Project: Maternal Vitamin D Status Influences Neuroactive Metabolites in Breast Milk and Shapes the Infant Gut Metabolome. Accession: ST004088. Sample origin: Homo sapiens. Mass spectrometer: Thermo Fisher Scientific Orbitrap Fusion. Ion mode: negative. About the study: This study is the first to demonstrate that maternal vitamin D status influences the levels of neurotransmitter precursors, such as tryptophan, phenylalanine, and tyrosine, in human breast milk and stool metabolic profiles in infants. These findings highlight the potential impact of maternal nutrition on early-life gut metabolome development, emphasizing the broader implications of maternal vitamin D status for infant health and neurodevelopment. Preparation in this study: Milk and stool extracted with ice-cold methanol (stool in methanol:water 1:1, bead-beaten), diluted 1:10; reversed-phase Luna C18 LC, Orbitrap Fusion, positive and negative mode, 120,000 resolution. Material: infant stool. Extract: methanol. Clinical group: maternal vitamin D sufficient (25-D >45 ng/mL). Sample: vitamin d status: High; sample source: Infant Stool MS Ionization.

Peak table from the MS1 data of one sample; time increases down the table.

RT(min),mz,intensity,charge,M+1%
14.43,291.1813,8.6e4,1,18
14.43,185.0819,5.6e4,-,-
14.44,117.0556,6.0e4,-,-
14.44,145.0506,4.3e4,-,-
14.47,117.0192,5.8e4,-,-
14.47,115.0400,3.7e4,-,-
14.47,307.8558,3.2e4,-,-
14.47,206.9727,2.0e4,-,-
14.48,207.9311,1.0e5,-,-
14.48,333.1453,9.9e4,1,17
14.48,352.8532,6.1e4,-,-
14.48,428.2110,5.9e4,1,27
14.48,509.2691,5.1e4,1,29
14.48,567.3146,4.1e4,-,-
14.48,275.1402,3.9e4,-,-
14.48,259.1452,3.8e4,-,-
14.49,251.1038,2.9e4,1,15
14.49,202.0712,2.1e4,-,-
14.51,117.0192,5.7e4,-,-
14.51,303.1349,5.5e4,-,-
14.51,529.3383,3.4e4,1,36
14.51,283.1550,2.8e4,1,22
14.52,117.0556,6.0e4,-,-
14.53,485.2690,8.5e4,1,25
14.53,289.1657,2.8e4,1,13
14.55,147.0451,9.6e4,-,-
14.56,438.2032,4.6e4,1,26
14.56,351.0042,2.9e4,-,-
14.56,397.0098,2.7e4,1,22
14.56,274.0698,2.2e4,-,-
14.57,244.1190,6.2e4,1,13
14.57,164.0718,4.7e4,-,-
14.61,372.1449,4.0e4,1,25
14.61,478.2809,2.4e4,-,-
14.62,255.1140,6.3e4,1,17
14.63,273.1246,1.1e5,1,19
14.63,233.0431,6.6e4,-,-
14.63,266.9810,2.3e4,-,-
14.64,119.0501,1.3e5,1,9
14.64,483.1773,4.0e4,1,30
14.64,331.1184,7.0e4,1,18
14.64,384.0298,6.6e4,1,18
14.64,353.1003,2.4e4,1,28
14.65,272.0235,7.9e4,1,12
14.66,264.9806,6.0e4,1,10
14.66,310.9813,2.2e4,-,-
14.68,359.1245,8.4e4,1,23
14.69,231.1238,3.5e4,-,-
14.71,202.0713,2.1e4,-,-
14.73,288.1275,8.4e4,-,-
14.73,194.0822,3.0e4,-,-
14.74,361.2228,4.3e4,-,-
14.75,337.1225,4.0e4,1,18
14.75,236.0928,2.3e4,-,-
14.75,303.1349,5.1e4,-,-
14.76,275.1402,1.2e5,1,17
14.76,186.1135,1.1e5,1,11
14.76,469.1840,5.0e4,1,29
14.76,197.0819,3.7e4,1,13
14.76,127.0764,2.6e4,-,-
14.78,257.1296,5.3e4,-,-
14.78,296.0821,2.9e4,-,-
14.80,348.9886,2.8e4,-,-
14.80,453.1890,2.4e4,-,-
14.83,333.1453,4.2e4,1,21
14.83,360.2388,2.0e4,1,26
14.83,528.2676,3.6e4,-,-
14.84,507.1621,1.1e5,1,26
14.84,207.9311,9.9e4,-,-
14.84,241.1082,3.5e4,-,-
14.84,275.1138,2.4e4,-,-
14.86,164.0353,1.3e5,1,9
14.86,310.1295,5.2e4,1,20
14.86,145.0506,4.5e4,-,-
14.86,103.0400,4.4e4,-,-
14.86,368.1896,2.6e4,-,-
14.87,467.2948,2.4e4,-,-
14.87,259.1452,2.4e4,-,-
14.88,478.2810,2.1e4,-,-
14.89,346.1768,3.1e4,-,-
14.91,335.1610,8.9e4,1,19
14.91,529.3383,4.2e4,-,-
14.91,513.2342,3.4e4,1,32
14.91,318.1174,2.7e4,-,-
14.91,480.2966,1.3e5,1,29
14.92,174.9561,5.3e4,-,-
14.92,423.2750,5.3e4,-,-
14.93,165.0557,9.5e4,-,-
14.94,245.1394,7.9e4,1,14
14.94,144.0666,6.4e4,-,-
14.94,273.1246,5.2e4,1,17
14.94,209.0819,3.5e4,-,-
14.95,360.1847,4.7e4,-,-
14.96,190.9284,7.0e4,-,-
14.97,145.0506,4.7e4,-,-
14.98,500.2039,3.0e4,-,-
14.98,585.3639,2.9e4,-,-
14.99,261.8510,2.0e4,-,-
15.00,265.1195,2.7e4,-,-
15.00,409.2593,2.3e4,-,-
15.00,455.2650,2.0e4,1,31
15.01,314.1510,2.2e4,1,24
15.02,485.2123,4.5e4,1,19
15.03,117.0556,5.4e4,-,-
15.04,117.9286,4.6e4,-,-
15.04,341.9990,2.1e4,-,-
15.05,192.9288,2.0e4,-,-
15.05,332.0197,3.5e4,-,-
15.05,587.3796,2.2e4,1,43
15.06,146.9386,4.1e4,-,-
15.07,112.9855,5.8e4,-,-
15.07,145.0506,4.4e4,1,8
15.09,429.1665,2.9e4,1,28
15.12,243.1238,5.7e4,-,-
15.13,284.1615,6.1e4,-,-
15.14,319.1567,4.2e4,-,-
15.15,269.1508,3.8e4,1,16
15.15,347.1608,3.6e4,1,17
15.15,385.1378,3.0e4,-,-
15.15,202.0716,2.2e4,-,-
15.16,462.0731,4.1e4,-,-
15.16,624.3115,2.9e4,-,-
15.16,635.3082,2.3e4,-,-
15.19,465.2493,5.4e4,1,24
15.19,253.1446,2.2e4,-,-
15.20,623.3081,7.2e4,-,-
15.21,478.2810,2.4e4,1,28
15.22,299.1036,3.2e4,1,21
15.22,229.1081,2.4e4,-,-
15.24,489.3004,2.3e4,-,-
15.25,497.3120,1.2e5,1,30
15.25,239.1289,1.1e5,-,-
15.25,486.2246,2.2e4,-,-
15.26,513.3005,3.5e4,1,30
15.26,195.1390,3.0e4,-,-
15.26,319.1659,3.0e4,-,-
15.27,315.1350,5.0e4,1,17
15.28,269.1032,1.3e5,1,12
15.28,501.2243,2.7e4,1,30
15.29,243.0874,4.0e4,-,-
15.29,210.0264,2.3e4,-,-
15.31,508.0224,2.3e4,-,-
15.32,313.1194,6.3e4,1,19
15.33,297.0978,5.2e4,1,20
15.33,221.0819,4.9e4,1,17
15.33,301.1192,4.3e4,-,-
15.33,258.1330,3.4e4,-,-
15.33,635.3082,2.5e4,1,39
15.33,482.2297,2.5e4,1,33
15.34,463.2086,2.6e4,1,29
15.35,447.2135,7.1e4,1,23
15.35,288.1275,5.3e4,1,21
15.36,145.0488,1.3e5,1,5
15.37,220.0979,9.7e4,1,14
15.39,145.0490,1.3e5,-,-
15.40,283.1187,1.1e5,1,15
15.40,333.1453,1.0e5,1,19
15.40,448.1468,3.3e4,1,19
15.42,499.3277,8.0e4,-,-
15.43,551.3227,8.8e4,1,32
15.43,245.1394,8.4e4,-,-
15.43,201.1133,3.9e4,1,11
15.43,404.0409,3.1e4,-,-
15.44,319.1296,6.3e4,1,19
15.44,274.9861,4.9e4,-,-
15.44,649.3701,2.6e4,-,-
15.44,500.3311,2.6e4,-,-
15.45,436.0856,2.5e4,-,-
15.46,227.0925,5.8e4,-,-
15.47,199.0976,1.3e5,-,-
15.47,649.2875,5.9e4,-,-
15.47,197.0432,4.6e4,-,-
15.48,243.1238,4.1e4,1,14
15.48,637.2874,3.5e4,1,40
15.48,512.3311,2.1e4,-,-
15.51,145.0506,3.8e4,-,-
15.51,286.0391,3.6e4,1,16
15.52,199.0976,1.2e5,-,-
15.52,290.1432,4.7e4,1,16
15.52,429.1950,2.5e4,-,-
15.53,314.1509,6.5e4,1,22
15.53,237.1132,2.5e4,-,-
15.53,299.1035,2.2e4,-,-
15.53,610.3592,2.0e4,1,54
15.53,255.1140,1.2e5,1,16
15.53,495.2964,3.1e4,-,-
15.55,117.0192,5.7e4,-,-
15.55,179.0350,2.0e4,-,-
15.57,345.1452,2.4e4,1,20
15.60,393.2280,2.1e4,1,30
15.61,151.0400,2.4e4,-,-
15.62,464.3018,5.3e4,1,30
15.64,568.1972,1.1e5,1,34
15.64,542.2140,2.1e4,-,-
15.64,491.2627,8.0e4,1,25
15.65,459.2520,9.5e4,1,26
15.66,317.1140,9.7e4,1,19
15.66,541.2113,5.7e4,-,-
15.68,313.1193,2.4e4,1,32
15.69,515.3160,2.6e4,1,37
15.70,112.9855,5.0e4,-,-
15.70,229.1081,2.1e4,-,-
15.71,605.2977,7.4e4,1,36
15.72,649.3702,2.8e4,-,-
15.73,484.2089,6.8e4,1,33
15.74,499.3277,1.0e5,-,-
15.74,585.2715,7.9e4,1,37
15.75,453.2857,2.3e4,-,-
15.76,500.3311,3.1e4,1,18
15.79,404.0409,5.1e4,1,19
15.80,267.1239,3.8e4,-,-
15.80,610.3592,2.7e4,1,37
15.81,551.3228,9.5e4,1,35
15.81,145.0506,4.2e4,-,-
15.81,359.0432,2.3e4,-,-
15.82,197.0432,6.7e4,-,-
15.82,281.1007,3.0e4,-,-
15.82,129.0585,2.7e4,-,-
15.83,274.9861,5.2e4,1,10
15.84,200.1293,3.2e4,-,-
15.85,436.0856,3.3e4,1,20
15.85,560.2530,3.2e4,1,34
15.85,626.3542,2.9e4,1,45
15.85,598.2766,2.6e4,1,34
15.85,496.2090,2.4e4,1,30
15.86,413.2001,3.1e4,-,-
15.89,285.0831,5.2e4,-,-
15.89,202.1163,5.0e4,-,-
15.90,145.0506,4.1e4,-,-
15.92,583.2558,2.1e4,1,36
15.93,117.0192,5.6e4,-,-
15.93,484.2453,4.2e4,-,-
15.93,411.1844,2.3e4,-,-
15.94,239.0777,2.5e4,-,-
15.95,244.9987,3.1e4,-,-
15.95,314.1510,2.0e4,-,-
15.96,567.3170,3.7e4,1,30
15.96,432.2423,2.1e4,1,28
15.97,599.3369,1.1e5,1,32
15.98,145.0506,4.1e4,-,-
15.98,465.3051,3.0e4,-,-
16.00,464.3017,1.1e5,-,-
16.00,541.3318,2.4e4,1,31
16.01,179.0350,2.7e4,-,-
16.01,625.3238,2.7e4,1,38
16.01,576.4014,2.6e4,1,32
16.02,465.2494,1.0e5,1,32
16.03,481.3171,4.8e4,1,36
16.03,268.1636,3.4e4,-,-
16.03,585.2715,8.9e4,1,37
16.04,606.3010,3.5e4,-,-
16.04,213.1132,2.9e4,-,-
16.05,159.1027,2.6e4,-,-
16.07,269.1395,3.0e4,1,19
16.08,415.2158,3.5e4,-,-
16.08,494.3124,2.1e4,1,36
16.11,271.1089,3.2e4,1,22
16.12,529.3384,6.7e4,1,34
16.12,533.0206,4.2e4,1,27
16.12,646.4037,2.4e4,1,38
16.13,608.3007,5.4e4,1,35
16.14,601.2665,2.1e4,-,-
16.15,303.6467,2.4e4,-,-
16.15,459.1694,2.1e4,1,30
16.16,480.2966,8.9e4,-,-
16.16,490.2633,2.1e4,-,-
16.17,234.1136,6.2e4,1,16
16.18,481.3000,2.6e4,-,-
16.18,481.2377,2.2e4,-,-
16.19,534.3074,4.3e4,1,29
16.19,316.1585,3.2e4,-,-
16.19,633.2926,2.2e4,1,41
16.19,498.2246,2.1e4,-,-
16.20,468.2684,7.5e4,-,-
16.21,431.1379,4.6e4,-,-
16.24,457.2374,2.3e4,1,24
16.25,552.3367,2.4e4,-,-
16.27,520.2917,3.0e4,1,35
16.28,568.1973,4.4e4,-,-
16.29,459.2519,4.6e4,1,31
16.29,541.2112,2.5e4,1,38
16.30,510.3155,5.4e4,-,-
16.30,491.2628,4.4e4,1,34
16.32,329.1504,3.9e4,1,25
16.32,145.0506,3.8e4,-,-
16.33,427.1794,2.8e4,-,-
16.36,385.1687,4.5e4,1,24
16.36,638.3542,8.8e4,1,43
16.36,564.3650,3.9e4,-,-
16.36,640.3699,3.9e4,1,37
16.36,478.2347,2.3e4,-,-
16.37,624.2923,3.9e4,-,-
16.38,481.3171,7.6e4,-,-
16.39,566.3152,1.1e5,1,36
16.39,462.2861,1.2e5,1,31
16.39,405.2645,2.3e4,-,-
16.40,489.2434,3.1e4,-,-
16.40,482.3205,2.5e4,-,-
16.44,603.2821,6.2e4,1,40
16.45,146.0723,2.1e4,-,-
16.46,593.3520,3.8e4,1,22
16.46,543.3475,2.1e4,-,-
16.47,460.2705,4.2e4,1,39
16.47,483.3327,2.9e4,1,38
16.47,536.3419,2.2e4,-,-
16.48,592.3487,1.0e5,-,-
16.49,145.0506,4.0e4,-,-
16.51,550.3210,5.6e4,1,45
16.51,568.3308,5.3e4,-,-
16.51,271.1552,2.0e4,-,-
16.53,401.0776,2.3e4,-,-
16.56,594.3643,4.2e4,1,39
16.57,569.3328,8.3e4,1,32
16.59,313.1193,1.1e5,1,18
16.59,443.2108,3.3e4,-,-
16.59,401.2331,3.0e4,-,-
16.60,461.1850,6.0e4,1,26
16.61,495.3328,6.1e4,1,34
16.61,449.2545,3.9e4,1,27
16.62,464.3017,9.5e4,1,32
16.62,117.0192,6.1e4,-,-
16.62,329.1504,3.2e4,1,23
16.62,379.2123,2.9e4,1,29
16.62,500.2403,2.5e4,1,38
16.64,483.2535,1.0e5,1,27
16.65,476.3017,3.1e4,1,36
16.65,454.2347,2.8e4,-,-
16.66,362.9555,2.0e4,-,-
16.67,480.3049,2.4e4,-,-
16.68,202.0513,3.1e4,-,-
16.69,464.1827,2.5e4,-,-
16.69,443.2569,2.2e4,1,25
16.70,489.2989,3.3e4,1,31
16.70,570.3432,2.5e4,-,-
16.70,475.2678,2.5e4,1,32
16.70,278.1397,2.3e4,-,-
16.71,495.2965,3.1e4,1,34
16.73,407.2800,1.3e5,1,27
16.73,494.3124,2.2e4,1,34
16.74,527.3227,2.8e4,1,33
16.74,496.3280,2.7e4,-,-
16.75,521.3233,2.4e4,-,-
16.76,596.1922,3.7e4,-,-
16.77,366.1740,2.0e4,-,-
16.78,473.2518,6.2e4,1,27
16.79,315.1350,1.1e5,1,20
16.79,621.2926,4.0e4,1,42
16.80,569.3116,3.1e4,1,36
16.80,397.2051,2.6e4,-,-
16.80,551.1948,2.4e4,-,-
16.80,459.3438,2.4e4,1,27
16.81,441.2413,3.4e4,-,-
16.82,465.1904,2.3e4,-,-
16.82,440.2190,2.1e4,1,37
16.82,465.2493,2.1e4,-,-
16.83,318.1742,9.9e4,1,21
16.84,328.2313,2.0e4,-,-
16.85,242.1762,3.1e4,-,-
16.86,590.3332,2.1e4,1,35
16.87,483.3327,5.9e4,1,31
16.87,500.2039,2.3e4,1,37
16.88,164.0434,2.6e4,-,-
16.89,512.3312,4.0e4,-,-
16.89,145.0506,4.0e4,-,-
16.91,248.0976,7.2e4,1,13
16.92,313.1193,5.5e4,1,23
16.94,508.3281,5.7e4,-,-
16.94,568.3275,4.4e4,-,-
16.95,496.3362,2.2e4,-,-
16.97,495.3328,7.0e4,-,-
16.97,343.1659,4.9e4,1,28
16.97,509.3315,2.0e4,-,-
16.98,283.1187,4.6e4,1,17
16.99,362.9826,2.1e4,-,-
17.00,329.2331,7.6e4,1,21
17.01,342.1740,9.7e4,1,20
17.01,640.3334,3.8e4,1,35
17.02,524.3416,6.5e4,1,36
17.03,358.1691,2.0e4,1,29
17.04,478.1983,3.5e4,1,34
17.04,467.3014,2.3e4,1,29
17.04,643.3695,2.1e4,1,45
17.05,341.9990,3.3e4,-,-
17.05,462.2861,3.2e4,1,31
17.05,434.3023,3.1e4,1,32
17.06,452.3018,2.8e4,-,-
17.06,362.9559,2.1e4,-,-
17.07,307.9624,2.8e4,-,-
17.08,145.0506,4.0e4,-,-
17.08,426.1880,2.0e4,-,-
17.09,528.2638,2.0e4,-,-
17.11,306.0226,3.1e4,-,-
17.11,357.0613,2.1e4,1,23
17.12,112.9855,6.7e4,-,-
17.12,497.3484,6.2e4,1,34
17.12,354.2468,4.8e4,1,25
17.12,458.1015,4.8e4,1,17
17.12,469.1326,3.7e4,-,-
17.12,330.1378,2.9e4,1,24
17.12,362.9829,2.6e4,-,-
